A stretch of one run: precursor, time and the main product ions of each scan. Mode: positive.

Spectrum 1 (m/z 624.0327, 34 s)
- 622.0294;9999
- 540.0060;1341
- 477.9888;584
- 558.0157;573
- 475.9911;404
- 455.9864;377
- 393.9676;352

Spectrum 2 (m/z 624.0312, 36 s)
- 622.0291;9999
- 540.0059;1422
- 477.9884;587
- 558.0159;412
- 475.9919;331
- 393.9693;311

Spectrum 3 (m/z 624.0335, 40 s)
- 622.0295;9999
- 540.0055;1487
- 477.9882;574
- 558.0150;511
- 393.9698;473
- 475.9936;363

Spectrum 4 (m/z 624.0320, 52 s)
- 622.0284;9999
- 540.0040;1244
- 558.0151;440
- 477.9887;439
- 393.9675;438
- 475.9925;372
- 624.0317;303

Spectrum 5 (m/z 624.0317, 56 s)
- 622.0292;9999
- 540.0056;1462
- 477.9886;641
- 558.0163;478
- 393.9698;435
- 455.9855;381
- 475.9940;375
- 624.0342;340
- 413.9784;307

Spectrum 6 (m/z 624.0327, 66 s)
- 622.0287;9999
- 540.0053;1288
- 477.9890;629
- 558.0150;586
- 455.9868;390
- 393.9705;377
- 475.9911;315

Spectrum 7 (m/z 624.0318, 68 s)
- 622.0289;9999
- 540.0052;1382
- 477.9894;632
- 558.0170;376
- 393.9711;329
- 475.9929;325
- 455.9866;313

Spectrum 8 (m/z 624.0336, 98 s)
- 622.0297;9999
- 540.0056;1465
- 477.9897;600
- 558.0156;530
- 393.9701;474
- 475.9938;446
- 455.9844;387
- 624.0337;369
- 415.9713;333
- 331.9540;330
- 413.9753;321

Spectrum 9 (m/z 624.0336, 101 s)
- 622.0294;9999
- 540.0062;1631
- 477.9879;723
- 558.0190;523
- 475.9925;420
- 455.9853;324
- 393.9694;308

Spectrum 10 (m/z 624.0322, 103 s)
- 622.0291;9999
- 540.0054;1532
- 477.9883;619
- 558.0156;589
- 475.9924;410
- 393.9688;392
- 415.9720;337

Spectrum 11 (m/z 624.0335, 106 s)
- 622.0295;9999
- 540.0070;1577
- 477.9875;709
- 558.0186;438
- 455.9860;334
- 475.9923;333
- 331.9513;312

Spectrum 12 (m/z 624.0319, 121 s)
- 622.0293;9999
- 540.0048;1385
- 477.9890;730
- 455.9897;438
- 558.0154;370
- 393.9722;342
- 624.0311;330

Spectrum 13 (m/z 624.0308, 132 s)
- 622.0293;9999
- 540.0059;1465
- 477.9886;573
- 393.9712;500
- 558.0185;438
- 455.9866;426
- 475.9946;374
- 624.0339;374

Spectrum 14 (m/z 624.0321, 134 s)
- 622.0289;9999
- 540.0054;1543
- 477.9876;910
- 455.9859;428
- 558.0162;423
- 624.0312;379
- 393.9694;362
- 541.0057;330
- 475.9914;329

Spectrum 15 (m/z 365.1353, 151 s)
- 365.1366;9999
- 189.0138;1882
- 325.2187;1085
- 107.0896;1044
- 200.0328;1044
- 119.0832;1030
- 138.9223;1030
- 170.9926;1030
- 131.0890;975
- 243.1017;961
- 349.3237;961
- 280.2240;948
- 307.1363;948
- 105.0364;906

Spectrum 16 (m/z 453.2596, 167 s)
- 453.2588;9999
- 451.2434;1509
- 355.1800;1030
- 187.0378;1016
- 284.1408;1016
- 253.1598;987
- 432.3004;987
- 183.0738;945
- 193.0856;945
- 343.3008;931
- 389.1504;903
- 188.1459;889
- 112.0875;861
- 152.1215;861

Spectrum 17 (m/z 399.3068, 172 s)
- 399.3066;9999
- 127.0783;1712
- 185.0055;1354
- 397.2884;1114
- 344.2147;1006
- 274.9319;934
- 397.2184;922
- 214.0164;874
- 173.0956;862
- 205.0284;862
- 115.9652;826
- 244.8668;826
- 380.3199;814
- 185.0558;803

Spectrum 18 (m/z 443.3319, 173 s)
- 443.3327;9999
- 327.2250;1709
- 328.2286;1479
- 201.0169;791
- 332.2319;791
- 316.0996;780
- 173.0197;768
- 234.0677;768
- 296.0677;734
- 158.9983;711
- 361.2179;711
- 373.7272;711
- 209.1130;699
- 154.9985;688

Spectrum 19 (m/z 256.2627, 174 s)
- 256.2617;9999
- 213.0347;2325
- 102.0897;1893
- 48.9450;1312
- 143.0074;1262
- 126.0898;1130
- 121.1069;1113
- 116.0487;1096
- 173.1087;1096
- 175.1467;1080
- 254.1360;1063
- 147.1010;1047
- 174.9889;1030
- 117.9644;1013

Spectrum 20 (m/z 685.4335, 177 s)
- 685.4290;9999
- 99.0831;1438
- 355.1499;1319
- 279.0440;1117
- 173.0354;1083
- 324.1549;1066
- 318.0747;1032
- 372.2952;1015
- 377.2786;1015
- 313.1344;981
- 313.1767;964
- 511.2136;964
- 186.9997;947
- 356.2559;947

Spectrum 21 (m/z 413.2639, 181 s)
- 410.4677;9999
- 411.4740;7160
- 194.0813;4902
- 159.0260;4644
- 226.1799;4128
- 329.2426;4128
- 161.0932;4063
- 119.0833;3678
- 402.1105;3613
- 251.0330;3548
- 317.9261;3548
- 411.3054;3548
- 189.0173;3485
- 265.1138;3485

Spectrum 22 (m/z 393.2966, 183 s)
- 149.0234;9999
- 150.0275;2342
- 189.0036;1450
- 185.0145;1274
- 349.1854;1274
- 155.0040;953
- 134.0972;933
- 158.9924;933
- 172.9818;933
- 155.0654;912
- 313.1653;912
- 173.0112;891
- 174.9928;870
- 177.0036;829

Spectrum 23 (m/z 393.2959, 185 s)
- 149.0244;9999
- 173.0110;3051
- 158.9971;2683
- 393.2977;2469
- 184.9836;2362
- 157.0134;1518
- 121.0292;1503
- 313.1645;1488
- 116.9715;1457
- 150.0276;1304
- 174.9884;1304
- 187.0009;1288
- 391.2354;1227
- 209.0849;1196

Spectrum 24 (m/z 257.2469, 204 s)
- 115.9642;9999
- 210.8824;5849
- 215.8904;4328
- 192.8750;4314
- 117.9593;3132
- 202.8651;2363
- 203.8870;2171
- 228.8948;2171
- 194.8707;2082
- 230.8728;2053
- 217.8827;1654
- 212.8800;1639
- 235.8959;1625
- 126.9669;1506

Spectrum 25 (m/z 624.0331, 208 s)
- 622.0293;9999
- 540.0051;1333
- 477.9867;894
- 558.0161;516
- 393.9706;456
- 331.9529;392
- 475.9929;357
- 455.9891;353

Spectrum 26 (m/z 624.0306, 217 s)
- 622.0294;9999
- 540.0064;1487
- 477.9913;561
- 475.9939;449
- 393.9687;413
- 558.0167;345

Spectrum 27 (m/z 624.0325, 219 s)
- 622.0298;9999
- 540.0066;1368
- 477.9879;736
- 558.0164;718
- 475.9940;479
- 624.0368;323
- 393.9744;321
- 413.9739;319
- 415.9742;309
- 541.0092;306

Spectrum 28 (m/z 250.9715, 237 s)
- 115.9612;9999
- 133.9710;3794
- 113.9641;1852
- 97.9941;926
- 206.9828;857
- 172.8578;818
- 168.0285;768
- 132.9298;729
- 175.9184;690
- 181.8789;690
- 130.9223;680
- 144.9633;650
- 170.8695;650
- 183.1195;650

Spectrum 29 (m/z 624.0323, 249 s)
- 622.0287;9999
- 540.0059;1521
- 477.9882;547
- 558.0174;470
- 475.9916;417
- 415.9717;401
- 455.9848;389
- 393.9689;359

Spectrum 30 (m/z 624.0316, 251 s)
- 622.0289;9999
- 540.0062;1420
- 477.9874;554
- 558.0148;423
- 475.9940;378
- 393.9685;359
- 455.9849;329
- 624.0324;313

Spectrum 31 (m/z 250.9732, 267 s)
- 115.9602;9999
- 133.9689;1575
- 167.9127;1207
- 116.9627;1127
- 148.0888;920
- 151.9834;816
- 200.8800;816
- 152.9022;804
- 156.0571;782
- 152.9489;770
- 204.0989;747
- 220.8722;747
- 170.9633;735
- 172.9231;735

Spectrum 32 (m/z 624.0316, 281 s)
- 622.0292;9999
- 540.0048;1269
- 477.9894;623
- 558.0139;553
- 393.9690;438
- 475.9915;407
- 455.9863;352
- 624.0303;310

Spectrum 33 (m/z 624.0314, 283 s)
- 622.0295;9999
- 540.0050;1316
- 477.9883;681
- 558.0161;518
- 475.9931;430
- 393.9705;391
- 624.0340;302

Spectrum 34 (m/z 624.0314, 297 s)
- 622.0291;9999
- 540.0046;1650
- 477.9876;745
- 558.0151;543
- 413.9757;343
- 393.9701;331
- 415.9708;326
- 455.9874;309

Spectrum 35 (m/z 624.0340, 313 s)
- 622.0288;9999
- 540.0057;1349
- 477.9901;684
- 558.0151;442
- 393.9709;418
- 455.9862;372
- 624.0323;363
- 475.9920;312

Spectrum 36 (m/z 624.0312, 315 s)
- 622.0294;9999
- 540.0060;1393
- 477.9887;541
- 624.0322;365
- 558.0163;356

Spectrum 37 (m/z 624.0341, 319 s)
- 622.0288;9999
- 540.0064;1318
- 477.9894;568
- 393.9697;556
- 558.0173;542
- 475.9929;389
- 624.0304;313

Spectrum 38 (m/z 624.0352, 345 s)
- 622.0292;9999
- 540.0063;1549
- 477.9889;593
- 558.0164;543
- 455.9864;392
- 413.9749;364
- 475.9941;322
- 331.9552;316
- 624.0323;308

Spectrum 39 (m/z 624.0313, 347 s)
- 622.0285;9999
- 540.0047;1528
- 477.9863;663
- 455.9856;523
- 558.0162;481
- 393.9712;377
- 475.9927;352
- 624.0319;317
- 413.9737;310

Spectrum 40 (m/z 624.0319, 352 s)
- 622.0289;9999
- 540.0042;1400
- 477.9887;636
- 558.0155;527
- 475.9919;338

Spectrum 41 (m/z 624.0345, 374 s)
- 622.0285;9999
- 540.0051;1732
- 477.9875;703
- 558.0162;643
- 475.9921;472
- 413.9756;422
- 415.9727;370
- 331.9557;337
- 393.9706;337
- 290.9264;327
- 455.9896;310

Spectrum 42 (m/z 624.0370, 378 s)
- 622.0291;9999
- 540.0057;1324
- 477.9905;670
- 558.0130;516
- 455.9854;480
- 393.9744;349
- 475.9943;337

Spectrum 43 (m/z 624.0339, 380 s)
- 622.0295;9999
- 540.0085;1172
- 558.0178;637
- 393.9696;598
- 477.9900;498
- 624.0296;399
- 413.9742;330
- 475.9922;330
- 415.9710;316
- 455.9865;305

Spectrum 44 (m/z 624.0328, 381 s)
- 622.0278;9999
- 540.0068;1500
- 477.9892;719
- 558.0156;550
- 331.9545;331
- 624.0334;313
- 393.9680;301

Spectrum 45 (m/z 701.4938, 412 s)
- 373.2314;9999
- 327.2259;8017
- 374.2368;3935
- 328.2286;1616
- 371.2520;822
- 351.2504;681
- 371.1644;653
- 372.2649;630
- 329.2363;591
- 373.8774;546
- 371.2134;540
- 375.2330;535
- 256.7594;405
- 305.2440;405

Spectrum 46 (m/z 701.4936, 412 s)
- 373.2330;9999
- 327.2261;7558
- 374.2369;2702
- 328.2301;2059
- 351.2517;1401
- 371.2508;1214
- 375.1702;830
- 371.2183;689
- 255.0647;626
- 375.3127;603
- 524.3311;587
- 109.1006;579
- 563.5212;572
- 395.1024;532

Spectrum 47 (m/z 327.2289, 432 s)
- 327.2274;9999
- 233.8982;3134
- 215.8886;2512
- 261.8951;2267
- 243.8848;1749
- 230.8895;1503
- 220.8678;1489
- 244.8845;1360
- 115.9647;1348
- 235.9027;1334
- 165.1116;1308
- 325.2090;1295
- 256.8881;1230
- 117.9600;1205

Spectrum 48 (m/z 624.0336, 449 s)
- 622.0291;9999
- 540.0020;1301
- 477.9843;760
- 455.9898;430
- 393.9701;399
- 413.9769;369
- 351.9634;357
- 475.9930;350
- 541.0074;350
- 331.9530;349

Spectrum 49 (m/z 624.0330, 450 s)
- 622.0287;9999
- 540.0049;1564
- 558.0124;654
- 393.9686;536
- 477.9881;523
- 475.9937;471
- 415.9705;331

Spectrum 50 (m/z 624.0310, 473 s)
- 622.0291;9999
- 540.0053;1155
- 477.9885;505
- 558.0142;446
- 475.9924;345

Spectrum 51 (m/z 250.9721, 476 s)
- 115.9598;9999
- 133.9704;4262
- 116.9637;1699
- 117.9989;1277
- 97.9919;1143
- 212.0522;752
- 186.9344;742
- 156.9845;731
- 117.9622;721
- 171.0695;710
- 113.9634;659
- 111.0125;649
- 212.8228;638
- 215.8945;638

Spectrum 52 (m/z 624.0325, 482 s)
- 622.0296;9999
- 540.0059;1396
- 477.9893;556
- 558.0154;526
- 393.9697;442
- 475.9912;319

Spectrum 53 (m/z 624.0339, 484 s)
- 622.0290;9999
- 540.0044;1534
- 477.9865;577
- 558.0133;564
- 393.9703;532
- 475.9925;517
- 415.9705;359
- 455.9840;321

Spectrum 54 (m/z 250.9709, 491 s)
- 115.9601;9999
- 133.9698;4638
- 113.9626;1725
- 97.9921;1179
- 131.9779;1023
- 151.9785;955
- 143.8884;936
- 203.9360;906
- 206.9131;818
- 135.8934;789
- 98.0077;741
- 191.0609;741
- 206.8885;731
- 118.9294;712

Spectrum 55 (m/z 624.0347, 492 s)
- 622.0294;9999
- 540.0057;1256
- 477.9878;484
- 558.0143;416
- 475.9906;348
- 624.0326;318

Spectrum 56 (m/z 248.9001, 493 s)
- 115.9603;9999
- 133.9690;3632
- 113.9643;3191
- 167.9187;1732
- 172.8706;1444
- 144.9155;1277
- 166.9429;1170
- 97.9723;1048
- 114.9662;1033
- 142.0275;987
- 91.9815;973
- 187.9279;973
- 174.9037;942
- 196.9357;942

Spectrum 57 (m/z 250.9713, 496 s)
- 115.9603;9999
- 133.9698;3078
- 151.9795;1249
- 98.9847;1075
- 208.9464;945
- 113.9655;902
- 117.9597;754
- 208.9235;711
- 222.0733;711
- 131.9795;633
- 194.9380;616
- 164.0050;590
- 165.0121;581
- 185.9295;581

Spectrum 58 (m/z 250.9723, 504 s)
- 115.9610;9999
- 133.9691;4274
- 167.9135;1876
- 113.9657;1658
- 97.9964;1452
- 185.9240;1205
- 106.0821;1137
- 160.9090;1110
- 174.9496;1014
- 247.1397;1000
- 184.9586;986
- 170.9561;959
- 148.0670;850
- 150.9422;850

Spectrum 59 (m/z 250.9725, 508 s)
- 115.9604;9999
- 133.9701;2732
- 116.9619;1617
- 167.9166;1422
- 185.9251;1274
- 97.9930;1238
- 203.9376;1127
- 188.9648;1115
- 113.9639;1005
- 99.9919;968
- 114.9648;968
- 132.9069;944
- 190.9345;944
- 208.9474;931

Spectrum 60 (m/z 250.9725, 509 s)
- 115.9595;9999
- 133.9701;3718
- 167.9177;2510
- 185.9301;2383
- 168.9212;1841
- 207.0029;1390
- 191.0307;1300
- 132.8909;1227
- 117.9580;1191
- 175.9184;1173
- 211.8585;1155
- 221.0880;1155
- 186.9254;1137
- 190.8714;1137

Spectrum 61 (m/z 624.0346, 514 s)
- 622.0286;9999
- 540.0043;1858
- 477.9898;632
- 558.0158;592
- 475.9934;370
- 455.9868;357
- 393.9695;351
- 331.9516;305

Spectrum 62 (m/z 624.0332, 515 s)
- 622.0289;9999
- 540.0049;1218
- 558.0140;560
- 477.9859;512
- 475.9935;343

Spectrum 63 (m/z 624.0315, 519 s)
- 622.0290;9999
- 540.0051;1315
- 558.0146;601
- 477.9883;489
- 475.9920;366
- 393.9708;358
- 624.0346;333

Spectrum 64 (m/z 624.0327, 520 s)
- 622.0281;9999
- 540.0051;1780
- 558.0151;532
- 477.9888;510
- 393.9676;453
- 475.9913;418
- 455.9878;366

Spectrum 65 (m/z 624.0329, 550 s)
- 622.0292;9999
- 540.0058;1805
- 477.9875;711
- 558.0158;588
- 475.9926;469
- 393.9715;449
- 624.0341;328
- 455.9856;321
- 415.9708;316

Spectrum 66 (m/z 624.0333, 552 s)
- 622.0287;9999
- 540.0053;1782
- 477.9890;786
- 558.0138;507
- 455.9860;427
- 393.9686;410
- 475.9937;346
- 413.9743;334

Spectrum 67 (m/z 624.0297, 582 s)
- 622.0286;9999
- 540.0049;1272
- 477.9880;648
- 393.9680;487
- 455.9865;461
- 475.9927;407
- 558.0143;388

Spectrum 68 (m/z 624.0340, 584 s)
- 622.0291;9999
- 540.0046;1429
- 475.9947;667
- 477.9883;619
- 558.0147;481
- 393.9713;398
- 415.9722;310

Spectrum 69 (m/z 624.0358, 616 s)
- 622.0296;9999
- 540.0050;1251
- 477.9893;643
- 558.0172;572
- 393.9705;354
- 624.0354;337
- 475.9925;303

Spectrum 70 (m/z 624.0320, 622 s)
- 622.0294;9999
- 540.0066;1417
- 477.9896;609
- 558.0178;502
- 393.9702;429
- 331.9536;401
- 475.9938;317
- 415.9723;310

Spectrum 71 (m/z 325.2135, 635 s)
- 325.2145;9999
- 149.0234;5244
- 121.0292;2168
- 150.0270;2040
- 235.0238;1913
- 166.0120;1803
- 140.1834;1276
- 167.1022;1221
- 225.1767;1202
- 251.0551;1202
- 217.8635;1184
- 98.9783;1147
- 169.0065;1147
- 263.9630;1147

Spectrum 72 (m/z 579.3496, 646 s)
- 579.3489;9999
- 327.2307;1306
- 353.1191;1106
- 321.2424;1040
- 575.4078;1013
- 302.1424;933
- 493.2389;933
- 405.2296;920
- 133.1041;893
- 281.9205;893
- 182.0050;880
- 273.1783;867
- 294.9677;867
- 443.2846;867

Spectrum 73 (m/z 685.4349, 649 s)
- 685.4354;9999
- 351.2444;2756
- 352.2498;1371
- 359.2159;1371
- 387.1928;1344
- 201.0240;1233
- 357.1537;1233
- 682.4275;1066
- 351.2928;1011
- 412.2344;1011
- 613.3091;1011
- 256.0848;956
- 683.4448;942
- 171.1088;928

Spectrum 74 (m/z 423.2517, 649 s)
- 158.9951;9999
- 173.0114;8158
- 189.0064;7856
- 174.9898;7011
- 170.9952;5556
- 199.0300;5556
- 203.0207;5185
- 199.0037;5000
- 341.1986;4797
- 184.9847;4746
- 359.2059;4611
- 181.0536;4577
- 213.0420;3733
- 176.9819;3647

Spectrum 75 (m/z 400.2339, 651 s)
- 357.2018;9999
- 173.0094;8853
- 185.0290;7902
- 149.0070;6475
- 359.2067;6475
- 202.0255;6286
- 219.0328;5999
- 255.1725;5999
- 203.9882;5902
- 245.0939;5807
- 273.1498;5807
- 129.0353;5713
- 246.0854;5713
- 285.2142;5618

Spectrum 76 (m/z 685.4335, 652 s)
- 685.4352;9999
- 351.2544;1216
- 357.1424;1075
- 357.2044;934
- 352.2523;908
- 353.2599;828
- 373.1914;810
- 578.4922;608
- 327.2324;581
- 418.3265;573
- 319.2602;564
- 351.2950;546
- 355.1091;546
- 280.2310;529

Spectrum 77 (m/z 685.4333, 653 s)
- 685.4332;9999
- 383.2249;1557
- 327.2225;784
- 363.2993;774
- 111.1154;714
- 666.0555;714
- 681.1453;704
- 48.0316;695
- 363.2197;695
- 373.2283;685
- 349.2341;655
- 181.0249;635
- 351.2460;635
- 669.1062;635

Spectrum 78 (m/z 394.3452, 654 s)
- 394.3469;9999
- 134.0972;1429
- 149.0241;875
- 204.9775;782
- 350.2548;761
- 203.1743;751
- 178.9449;689
- 349.1811;679
- 143.0028;669
- 154.0573;659
- 213.0408;659
- 272.1468;659
- 153.9216;648
- 349.2354;638

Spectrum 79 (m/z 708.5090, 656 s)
- 495.2621;9999
- 607.3889;7826
- 551.3278;6450
- 663.4536;4877
- 552.3228;4213
- 608.3943;3679
- 439.2068;3095
- 664.4583;3047
- 440.2033;1880
- 496.2684;1750
- 373.2339;1604
- 553.3240;1588
- 665.4655;1539
- 368.8860;1150

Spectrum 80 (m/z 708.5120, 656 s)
- 551.3275;9999
- 663.4518;8822
- 607.3918;7646
- 495.2646;7280
- 664.4529;4318
- 608.3929;3271
- 439.2070;3144
- 552.3279;3069
- 496.2722;2885
- 551.8560;1526
- 609.3964;1489
- 116.0810;1416
- 441.2364;1360
- 343.2311;1323

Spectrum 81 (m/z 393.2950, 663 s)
- 149.0239;9999
- 158.9935;2724
- 174.9899;2363
- 150.0273;2136
- 189.0105;1789
- 177.0084;1522
- 142.9999;1428
- 279.1208;1282
- 184.9871;1241
- 152.0188;1228
- 185.0089;1095
- 187.8844;1081
- 393.2970;1068
- 107.0897;961

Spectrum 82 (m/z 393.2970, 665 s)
- 149.0228;9999
- 313.1628;2138
- 174.9902;1981
- 189.0065;1907
- 198.9984;1822
- 150.0283;1654
- 185.0096;1560
- 145.0164;1380
- 349.2378;1306
- 131.0030;1211
- 199.0272;1149
- 227.0575;1085
- 116.9835;1001
- 217.0370;991

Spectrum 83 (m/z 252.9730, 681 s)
- 115.9646;9999
- 117.9605;6142
- 212.2408;1711
- 116.9715;1644
- 118.9685;1510
- 178.0659;1393
- 125.9651;1258
- 192.0845;1208
- 226.9041;1191
- 230.9132;1174
- 243.8759;1174
- 203.8947;1158
- 187.0843;1107
- 109.1192;1091

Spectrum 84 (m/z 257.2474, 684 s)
- 115.9655;9999
- 117.9599;7011
- 192.8727;5258
- 215.8875;3750
- 212.8805;3420
- 233.9005;3298
- 228.8940;2968
- 230.8858;2656
- 210.8843;2326
- 194.8685;2291
- 187.8762;1944
- 217.8884;1927
- 116.9691;1841
- 135.9699;1805

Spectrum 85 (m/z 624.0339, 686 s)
- 622.0298;9999
- 540.0061;1710
- 477.9883;727
- 558.0153;687
- 624.0327;502
- 393.9721;455
- 475.9922;443
- 455.9848;358
- 415.9703;342
- 331.9551;307

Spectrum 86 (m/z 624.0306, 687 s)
- 622.0290;9999
- 540.0054;1351
- 475.9948;581
- 477.9897;556
- 558.0193;424
- 455.9868;383
- 393.9693;342

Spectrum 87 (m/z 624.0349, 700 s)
- 622.0286;9999
- 540.0062;1285
- 558.0146;787
- 477.9888;457
- 393.9706;420
- 455.9868;411
- 475.9939;394
- 541.0060;334
- 415.9713;329
- 624.0312;301

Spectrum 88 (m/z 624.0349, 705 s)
- 622.0286;9999
- 540.0048;1076
- 558.0119;558
- 477.9880;509
- 415.9719;351
- 624.0281;348

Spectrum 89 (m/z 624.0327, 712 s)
- 622.0285;9999
- 540.0052;1586
- 477.9871;691
- 558.0156;545
- 393.9681;502
- 455.9874;422
- 415.9726;379

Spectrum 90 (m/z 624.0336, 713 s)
- 622.0291;9999
- 540.0052;1600
- 558.0151;672
- 477.9878;532
- 475.9911;420
- 413.9740;348
- 455.9871;321
- 393.9681;316

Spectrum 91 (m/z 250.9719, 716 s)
- 115.9608;9999
- 113.9632;3652
- 133.9700;3432
- 116.9622;2112
- 114.9634;1826
- 203.9370;1594
- 131.9737;1526
- 132.9779;1349
- 174.8969;1131
- 186.9590;1049
- 226.9646;1035
- 224.9415;1022
- 170.9612;967
- 179.8792;967

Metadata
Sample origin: Homo sapiens
Mass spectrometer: maXis
Study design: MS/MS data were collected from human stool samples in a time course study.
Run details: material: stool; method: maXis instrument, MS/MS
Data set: Human Stool Study from Human Stool
Accession: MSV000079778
